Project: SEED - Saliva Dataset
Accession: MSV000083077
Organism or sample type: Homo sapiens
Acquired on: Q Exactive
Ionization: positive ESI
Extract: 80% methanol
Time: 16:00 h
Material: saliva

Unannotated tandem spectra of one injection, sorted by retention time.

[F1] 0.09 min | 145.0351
138.991 3
122.019 73
121.966 6
120.981 18
102.970 30
97.007 6
85.963 2
84.960 100
56.965 4

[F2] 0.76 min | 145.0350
138.991 2
122.019 80
121.966 7
120.981 18
102.970 29
99.044 4
97.007 7
86.097 2
85.963 2
85.028 3
84.960 100
56.965 6

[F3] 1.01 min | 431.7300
350.376 4
336.683 4
262.034 4
245.112 4
244.129 4
155.081 25
129.102 5
127.087 44
126.055 4
115.086 5
70.065 100

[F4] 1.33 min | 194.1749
188.924 3
176.972 6
170.973 7
149.060 3
138.067 2
136.047 3
135.044 100
109.959 3
107.049 7
89.060 4
70.065 4
58.066 29

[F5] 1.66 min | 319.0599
319.060 100
301.049 21
135.019 4
84.045 5
70.066 19

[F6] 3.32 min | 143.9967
138.992 2
134.012 3
122.019 43
121.966 7
120.981 15
120.024 10
102.970 26
97.028 3
97.008 6
88.023 52
84.960 100
79.018 61
70.013 7
56.965 14

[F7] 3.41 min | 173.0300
150.014 100
149.940 7
148.977 22
132.003 14
130.967 9
125.961 6
122.019 60
107.950 6
99.003 11
89.940 3

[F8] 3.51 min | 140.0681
140.068 100
116.972 2
116.965 9
116.002 4
114.089 6
112.087 6
98.984 4
98.071 2
97.991 3
97.028 5
85.076 3
74.097 57
56.965 67

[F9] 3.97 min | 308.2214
308.219 100
290.211 30
286.134 9
69.070 7

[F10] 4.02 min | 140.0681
140.068 100
134.012 2
116.973 5
116.965 5
116.002 5
114.089 9
112.087 4
109.029 7
98.984 4
98.071 3
97.992 5
97.029 5
85.076 4
81.034 4
74.097 63
56.965 88

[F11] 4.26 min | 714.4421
574.132 4
480.290 6
479.286 49
380.218 68
352.222 6
268.135 6
267.134 99
183.150 4
102.055 5
86.096 4
81.973 3
72.081 4
70.065 100
64.889 3

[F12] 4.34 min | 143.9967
134.012 2
122.019 33
121.966 9
120.981 9
120.023 5
102.970 16
97.029 6
97.008 4
90.020 2
88.023 83
84.960 52
79.018 100
70.013 12
56.965 17

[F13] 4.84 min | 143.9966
122.019 22
121.966 50
120.981 5
120.024 2
103.955 4
102.970 10
97.028 5
97.008 2
88.023 79
84.960 32
81.014 2
79.018 100
70.013 12
62.929 8
59.050 2
56.965 16

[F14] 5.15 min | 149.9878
146.974 6
144.983 37
140.951 28
140.030 19
132.003 5
131.974 16
128.019 18
126.972 50
122.019 74
121.966 4
119.951 4
118.943 5
113.964 26
107.086 9
105.034 41
105.004 4
103.956 4
100.024 6
99.003 19
97.008 5
96.122 3
96.009 9
95.031 14
91.054 5
87.004 100
86.025 3
86.006 6
68.943 6
67.935 61
51.940 4

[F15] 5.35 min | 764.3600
659.477 8
327.193 7
267.174 12
206.264 7
206.134 6
173.080 8
159.065 8
155.070 100
141.054 23
127.039 6
125.060 11
111.044 8
103.894 6
99.044 31
95.050 7
94.972 5

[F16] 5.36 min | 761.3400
235.760 2
191.092 4
173.081 11
159.065 6
156.074 2
155.070 100
141.055 19
127.075 8
127.039 6
125.059 8
113.060 3
111.044 3
109.028 7
99.044 18
97.065 3
95.049 16
87.044 3
85.028 4
81.034 4
75.044 2
71.050 3

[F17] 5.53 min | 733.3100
576.143 5
308.760 4
299.112 4
192.186 4
191.091 4
187.789 3
173.082 5
159.065 8
156.074 4
155.070 100
141.054 19
137.053 4
127.076 4
125.060 4
111.044 7
109.028 7
99.044 28
95.049 19
85.028 14
69.034 4
62.983 3

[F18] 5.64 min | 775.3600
281.699 3
173.081 10
156.074 3
155.070 100
141.055 20
125.060 11
111.044 5
110.049 2
109.028 3
100.990 2
99.044 19
95.049 18
81.034 5
75.044 4

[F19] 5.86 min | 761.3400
568.219 3
551.842 3
315.932 3
298.209 3
197.191 4
191.092 3
173.081 6
159.064 3
155.070 100
141.055 18
127.075 4
125.060 7
111.044 4
99.044 20
95.049 18
85.029 3
81.034 4
78.948 3

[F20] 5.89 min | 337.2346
337.234 100
322.272 3
267.148 3
197.192 3
120.842 3
101.019 3
95.085 3
71.092 3
60.994 3

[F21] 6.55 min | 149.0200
149.023 84
144.982 32
140.951 35
128.951 6
126.972 38
122.019 9
121.029 10
105.033 100
95.031 8
86.006 6
67.935 45
60.903 5

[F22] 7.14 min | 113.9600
108.959 3
108.011 4
100.024 5
100.006 22
99.006 44
91.001 24
90.948 8
90.001 44
80.035 29
72.937 13
71.941 3
71.029 100
68.050 3
59.061 3

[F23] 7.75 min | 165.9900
148.087 6
143.997 6
142.967 13
133.974 3
125.986 3
125.964 4
125.082 10
125.071 4
124.087 32
120.981 18
120.081 4
116.972 5
115.964 10
107.061 4
102.970 28
102.948 2
84.960 100
83.060 9
59.061 3

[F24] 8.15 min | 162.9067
131.974 8
123.079 7
122.071 10
117.979 8
116.972 11
113.963 8
105.033 100

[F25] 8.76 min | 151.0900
151.086 10
138.980 11
134.071 3
133.974 13
131.974 3
124.087 2
120.026 2
116.972 3
115.964 18
113.963 4
111.020 23
110.071 4
109.076 4
106.015 6
97.009 72
96.009 3
88.004 100
87.004 15
78.999 8

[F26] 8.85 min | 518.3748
473.318 43
417.251 51
417.205 8
361.192 100
305.129 17
289.842 6
249.067 10
243.069 8
125.951 7
72.037 6
68.022 6
62.986 6

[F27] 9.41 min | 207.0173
190.097 10
184.002 11
170.977 6
166.097 22
165.990 8
165.113 72
156.990 9
149.071 6
149.060 7
148.087 13
133.974 53
124.087 8
116.972 6
115.964 100
83.061 7
58.017 4

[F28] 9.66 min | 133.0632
133.064 14
118.967 4
117.959 18
115.964 4
112.018 4
107.013 9
106.052 3
101.011 5
100.014 2
99.005 13
98.007 93
97.009 10
92.037 3
90.000 14
89.002 100
88.004 8
86.096 10
65.026 4
64.927 4

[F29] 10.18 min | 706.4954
663.450 29
607.390 62
551.330 58
495.264 100
439.201 62
383.141 31
64.096 7
57.070 7

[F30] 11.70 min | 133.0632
133.064 54
123.964 27
121.966 6
117.959 19
107.139 4
107.012 5
101.011 6
99.006 13
98.007 73
97.009 5
92.037 10
90.001 8
89.002 100
88.004 6
86.096 53
65.026 4
64.928 20

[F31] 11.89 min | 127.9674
118.967 6
116.972 4
104.952 14
94.012 23
86.941 7
85.076 2
85.040 5
85.007 100
84.010 4
82.065 4
76.001 3
67.935 6
59.931 4
59.061 4
57.935 3

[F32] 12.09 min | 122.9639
88.023 36
79.018 100
70.013 16
56.965 31
